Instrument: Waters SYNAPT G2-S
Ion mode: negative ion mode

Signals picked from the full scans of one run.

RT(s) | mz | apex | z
120 | 256.236 | 1.9e2 | -
121 | 670.814 | 4.7e2 | -
121 | 232.914 | 2.8e2 | -
121 | 151.916 | 2.8e2 | -
121 | 262.892 | 2.6e2 | -
121 | 241.885 | 2.5e2 | -
123 | 618.821 | 3.5e2 | -
123 | 550.845 | 2.2e2 | -
123 | 732.782 | 1.7e2 | -
123 | 579.767 | 1.6e2 | -
124 | 650.866 | 4.4e2 | -
124 | 634.792 | 4.1e2 | -
124 | 322.859 | 3.6e2 | -
124 | 218.982 | 3.5e2 | -
124 | 536.843 | 3.0e2 | -
124 | 324.898 | 2.3e2 | -
124 | 273.883 | 2.2e2 | -
124 | 360.971 | 1.7e2 | -
124 | 562.894 | 1.7e2 | -
125 | 254.916 | 9.6e2 | -
125 | 261.889 | 2.4e2 | -
125 | 241.911 | 2.0e2 | -
126 | 557.790 | 3.8e2 | -
126 | 566.818 | 3.8e2 | -
126 | 728.847 | 2.9e2 | -
126 | 396.891 | 2.7e2 | -
126 | 610.806 | 2.6e2 | -
126 | 164.895 | 2.5e2 | -
126 | 602.863 | 2.2e2 | -
126 | 716.746 | 2.1e2 | -
126 | 352.859 | 2.0e2 | -
126 | 252.938 | 1.9e2 | -
126 | 145.931 | 1.8e2 | -
126 | 580.777 | 1.7e2 | -
127 | 397.859 | 5.1e2 | -
127 | 246.920 | 3.0e2 | -
127 | 612.811 | 2.5e2 | -
127 | 633.791 | 2.0e2 | -
127 | 184.950 | 1.7e2 | -
128 | 376.884 | 3.8e2 | -
128 | 236.870 | 3.1e2 | -
128 | 240.928 | 2.6e2 | -
128 | 560.791 | 2.3e2 | -
128 | 422.808 | 2.2e2 | -
128 | 702.778 | 2.0e2 | -
128 | 467.853 | 1.8e2 | -
129 | 656.875 | 3.7e2 | -
129 | 544.823 | 3.4e2 | -
129 | 604.824 | 2.6e2 | -
129 | 526.870 | 2.2e2 | -
129 | 686.776 | 2.0e2 | -
129 | 456.824 | 2.0e2 | -
129 | 444.893 | 2.0e2 | -
129 | 567.811 | 1.8e2 | -
130 | 254.925 | 5.8e2 | -
130 | 390.896 | 3.3e2 | -
130 | 648.827 | 3.1e2 | -
130 | 308.915 | 3.1e2 | -
130 | 524.848 | 2.9e2 | -
130 | 686.813 | 2.9e2 | -
130 | 292.986 | 2.5e2 | -
130 | 860.740 | 2.4e2 | -
130 | 274.885 | 2.2e2 | -
130 | 250.964 | 2.2e2 | -
130 | 358.935 | 2.1e2 | -
130 | 439.820 | 2.1e2 | -
131 | 322.863 | 5.0e2 | -
131 | 290.892 | 4.7e2 | -
131 | 308.891 | 4.1e2 | -
131 | 320.885 | 3.4e2 | -
131 | 770.767 | 2.8e2 | -
131 | 786.735 | 2.5e2 | -
131 | 242.873 | 2.3e2 | -
131 | 761.747 | 2.2e2 | -
131 | 862.700 | 2.1e2 | -
131 | 227.885 | 1.8e2 | -
132 | 718.851 | 4.2e2 | -
132 | 650.761 | 2.5e2 | -
132 | 664.832 | 2.0e2 | -
132 | 587.856 | 1.9e2 | -
132 | 180.913 | 1.9e2 | -
134 | 650.864 | 6.0e2 | -
134 | 245.878 | 2.2e2 | -
134 | 311.931 | 2.1e2 | -
134 | 603.828 | 2.0e2 | -
134 | 482.818 | 2.0e2 | -
134 | 399.833 | 1.9e2 | -
135 | 372.900 | 3.5e2 | -
135 | 565.803 | 3.5e2 | -
135 | 598.853 | 3.2e2 | -
135 | 332.875 | 2.4e2 | -
135 | 166.866 | 1.7e2 | -
135 | 616.818 | 1.7e2 | -
136 | 564.871 | 2.6e2 | -
136 | 664.801 | 2.3e2 | -
136 | 542.821 | 2.1e2 | -
136 | 148.921 | 1.9e2 | -
136 | 750.784 | 1.6e2 | -
137 | 254.917 | 8.0e2 | -
137 | 654.841 | 6.8e2 | -
